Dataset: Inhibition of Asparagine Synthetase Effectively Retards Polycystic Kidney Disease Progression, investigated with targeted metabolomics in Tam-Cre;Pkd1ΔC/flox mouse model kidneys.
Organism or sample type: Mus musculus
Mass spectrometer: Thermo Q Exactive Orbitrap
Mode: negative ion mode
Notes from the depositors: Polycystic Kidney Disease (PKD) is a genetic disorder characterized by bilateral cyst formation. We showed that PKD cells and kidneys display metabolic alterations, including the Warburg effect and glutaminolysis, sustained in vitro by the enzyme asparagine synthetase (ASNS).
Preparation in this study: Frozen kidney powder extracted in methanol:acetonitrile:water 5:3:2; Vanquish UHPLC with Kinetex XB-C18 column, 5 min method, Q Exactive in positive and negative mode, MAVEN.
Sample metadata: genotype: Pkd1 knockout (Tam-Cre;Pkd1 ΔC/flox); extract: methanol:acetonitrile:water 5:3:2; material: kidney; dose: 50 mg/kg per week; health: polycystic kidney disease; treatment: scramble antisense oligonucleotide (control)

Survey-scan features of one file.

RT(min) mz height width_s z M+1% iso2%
3.88 192.911 2.8e5 6 - - -
3.88 199.170 1.2e5 3 - - -
3.89 117.929 8.0e5 2 - - -
3.89 161.100 1.1e5 14 - - -
3.89 176.895 8.0e4 8 - - -
3.91 632.173 7.2e4 4 1 50 -
3.91 217.854 6.7e5 14 - - -
3.91 94.981 5.4e5 6 - - -
3.91 292.837 3.7e5 12 - - -
3.91 273.883 1.2e5 8 - - -
3.91 594.341 9.2e4 2 1 29 -
3.92 296.829 2.2e5 12 1 10 -
3.92 117.929 8.1e5 3 - - -
3.92 114.936 8.1e4 6 - - -
3.93 126.965 6.0e5 7 - - -
3.93 94.981 5.5e5 6 - - -
3.93 162.893 2.5e5 2 - - -
3.93 192.911 2.0e5 9 - - -
3.93 336.796 1.3e5 17 - - -
3.94 214.859 3.2e5 14 - - -
3.95 340.796 3.3e5 18 - - -
3.95 89.024 2.0e5 2 - - -
3.95 334.797 2.1e5 17 - - -
3.96 372.808 1.8e5 11 - - -
3.96 234.820 8.5e4 8 - - -
3.96 126.965 5.3e5 1 - - -
3.96 337.797 2.5e5 17 - - -
3.96 89.024 2.1e5 5 - - -
3.96 316.890 1.6e5 18 - - -
3.96 293.837 6.6e4 11 1 28 -
3.97 218.852 1.5e5 14 - - -
3.97 316.779 5.8e5 10 1 35 2
3.97 136.892 5.2e5 2 - - -
3.97 118.927 1.8e5 18 - - -
3.97 314.785 9.9e4 10 1 28 -
3.98 338.795 2.5e5 17 - - -
3.98 195.906 3.9e5 1 - - -
3.98 256.846 3.6e5 15 - - -
3.98 339.796 1.5e5 17 - - -
3.98 272.820 7.4e4 15 1 24 -
3.99 117.929 6.9e5 3 - - -
4.00 126.965 5.5e5 2 - - -
4.00 342.798 1.3e5 18 - - -
4.00 257.846 8.2e4 15 - - -
4.01 394.756 8.2e4 9 - - -
4.02 136.892 4.4e5 5 - - -
4.03 126.965 5.2e5 1 - - -
4.03 80.917 4.4e5 1 - - -
4.03 162.893 2.8e5 15 - - -
4.03 156.895 1.5e5 1 - - -
4.03 164.896 1.2e5 32 - - -
4.04 117.929 5.7e5 3 - - -
4.06 94.981 4.9e5 9 - - -
4.06 80.917 4.4e5 6 - - -
4.06 151.040 1.6e5 35 - - -
4.07 89.024 2.1e5 2 - - -
4.08 126.965 5.3e5 4 - - -
4.12 195.906 4.7e5 9 - - -
4.12 127.001 3.8e5 2 - - -
4.13 114.934 2.0e5 4 - - -
4.13 192.911 1.7e5 6 - - -
4.13 121.030 7.5e4 3 - - -
4.14 99.006 3.0e5 9 - - -
4.14 204.971 1.9e5 10 - - -
4.14 246.981 1.2e5 9 - - -
4.14 176.984 7.3e4 9 - - -
4.14 112.986 1.6e5 2 - - -
4.14 162.960 9.1e4 6 - - -
4.14 310.935 8.2e4 7 - - -
4.15 127.001 6.4e5 9 1 3 -
4.15 109.041 2.0e5 8 1 4 -
4.15 74.025 2.0e5 20 - - -
4.15 84.991 1.5e5 15 - - -
4.15 181.009 1.3e5 8 - - -
4.15 270.942 1.0e5 9 - - -
4.15 228.932 7.0e4 6 - - -
4.15 106.041 4.4e5 17 - - -
4.15 286.974 7.9e4 7 - - -
4.16 89.024 2.0e5 5 - - -
4.16 100.986 9.9e4 10 - - -
4.19 126.965 5.3e5 6 - - -
4.19 80.917 4.3e5 1 - - -
4.20 126.965 5.0e5 3 - - -
4.20 80.917 4.1e5 2 - - -
4.20 74.025 1.9e5 2 - - -
4.21 162.893 2.2e5 2 - - -
4.22 97.041 1.5e5 11 - - -
4.22 162.893 2.2e5 3 - - -
4.22 89.024 2.1e5 4 1 6 -
4.22 74.025 2.0e5 1 - - -
4.23 80.917 4.3e5 4 - - -
4.24 117.929 3.6e5 3 - - -
4.24 74.025 2.1e5 1 - - -
4.25 121.030 7.7e4 6 - - -
4.26 78.919 4.1e5 10 - - -
4.26 86.025 1.3e5 13 - - -
4.26 132.923 1.2e5 10 - - -
4.27 114.934 1.6e5 11 - - -
4.27 99.020 9.3e4 15 - - -
4.28 162.893 2.1e5 5 - - -
4.28 126.965 5.2e5 3 - - -
4.29 68.014 2.6e5 8 - - -
4.29 120.032 1.3e5 4 - - -
4.29 124.052 8.2e4 49 - - -
4.29 98.025 2.0e5 14 - - -
4.29 97.041 1.7e5 3 1 5 -
4.29 160.893 1.4e5 4 - - -
4.30 126.965 5.0e5 1 - - -
4.30 80.917 4.2e5 2 - - -
4.30 192.911 1.2e5 33 - - -
4.31 109.041 2.3e5 29 - - -
4.31 121.030 8.6e4 3 - - -
4.32 141.017 7.0e5 9 - - -
4.32 155.002 2.4e5 1 - - -
4.33 78.919 4.1e5 2 - - -
4.34 115.051 2.5e5 24 - - -
4.34 98.025 2.0e5 2 - - -
4.34 132.923 1.5e5 4 - - -
4.35 74.025 2.5e5 7 - - -
4.35 151.040 1.7e5 5 - - -
4.35 86.025 1.4e5 4 - - -
4.35 121.030 8.7e4 3 - - -
4.36 117.929 3.4e5 16 - - -
4.37 97.041 1.8e5 4 - - -
4.37 162.893 1.8e5 3 - - -
4.39 68.014 3.0e5 6 - - -
4.39 115.051 2.4e5 2 - - -
4.39 75.009 1.9e5 8 - - -
4.39 97.041 1.8e5 3 - - -
4.39 86.025 1.5e5 3 - - -
4.39 136.052 7.1e4 16 - - -
4.40 98.025 2.4e5 4 - - -
4.40 121.030 8.7e4 1 - - -
4.41 94.981 3.4e5 4 - - -
4.41 162.893 1.8e5 1 - - -
4.41 126.965 5.1e5 4 - - -
4.41 127.001 3.1e5 20 - - -
4.41 121.030 8.3e4 2 - - -
4.42 115.051 2.6e5 2 - - -
4.42 162.893 1.8e5 2 - - -
4.42 132.923 1.7e5 3 - - -
4.42 86.025 1.5e5 1 - - -
4.42 78.919 4.0e5 6 - - -
4.44 68.014 2.9e5 2 - - -
4.44 98.025 2.4e5 4 - - -
4.44 75.009 2.2e5 4 - - -
4.44 97.041 1.9e5 2 - - -
4.44 86.025 1.5e5 1 - - -
4.44 92.025 1.2e5 16 - - -
4.44 151.040 1.6e5 2 - - -
4.44 120.032 1.3e5 6 - - -
4.45 121.030 7.4e4 1 - - -
4.46 94.981 2.8e5 2 - - -
4.46 68.014 3.0e5 2 - - -
4.46 86.025 1.5e5 2 - - -
4.46 113.036 1.3e5 16 - - -
4.46 155.002 2.2e5 2 - - -
4.46 162.893 1.6e5 3 - - -
4.47 78.919 4.1e5 3 - - -
4.47 72.009 1.2e5 17 - - -
4.48 113.036 1.3e5 2 - - -
4.49 94.981 3.1e5 5 - - -
4.49 114.934 1.4e5 15 - - -
4.49 120.032 1.4e5 5 - - -
4.49 121.030 8.2e4 2 - - -
4.50 68.014 3.2e5 6 - - -
4.50 98.025 2.6e5 5 - - -
4.51 72.009 1.2e5 3 - - -
4.53 155.002 2.2e5 7 - - -
4.53 162.893 1.5e5 4 - - -
4.54 113.036 1.4e5 3 - - -
4.54 95.025 1.1e5 42 - - -
4.55 97.041 2.0e5 7 - - -
4.55 121.030 8.2e4 2 - - -
4.55 78.919 4.1e5 3 - - -
4.55 86.025 1.6e5 5 - - -
4.55 120.032 1.2e5 1 - - -
4.57 151.040 1.5e5 3 - - -
4.57 160.893 9.6e4 2 - - -
4.58 126.965 5.0e5 4 - - -
4.58 68.014 2.8e5 1 - - -
4.58 120.032 1.4e5 1 1 5 -
4.58 113.036 1.4e5 2 1 7 -
4.58 101.024 1.1e5 5 - - -
4.58 121.030 9.7e4 2 - - -
4.58 115.051 2.7e5 9 - - -
4.59 68.014 3.1e5 8 - - -
4.59 98.025 2.9e5 3 - - -
4.59 89.024 2.1e5 27 1 6 -
4.59 86.025 1.7e5 4 - - -
4.60 141.017 4.9e5 4 - - -
4.60 94.981 2.7e5 3 - - -
4.60 115.051 2.6e5 1 - - -
4.60 97.041 1.9e5 2 - - -
4.60 78.919 3.9e5 2 - - -
4.61 72.009 1.4e5 2 - - -
4.62 80.917 4.3e5 23 - - -
4.62 115.051 3.0e5 5 - - -
4.62 94.981 2.5e5 2 - - -
4.63 74.025 2.9e5 10 - - -
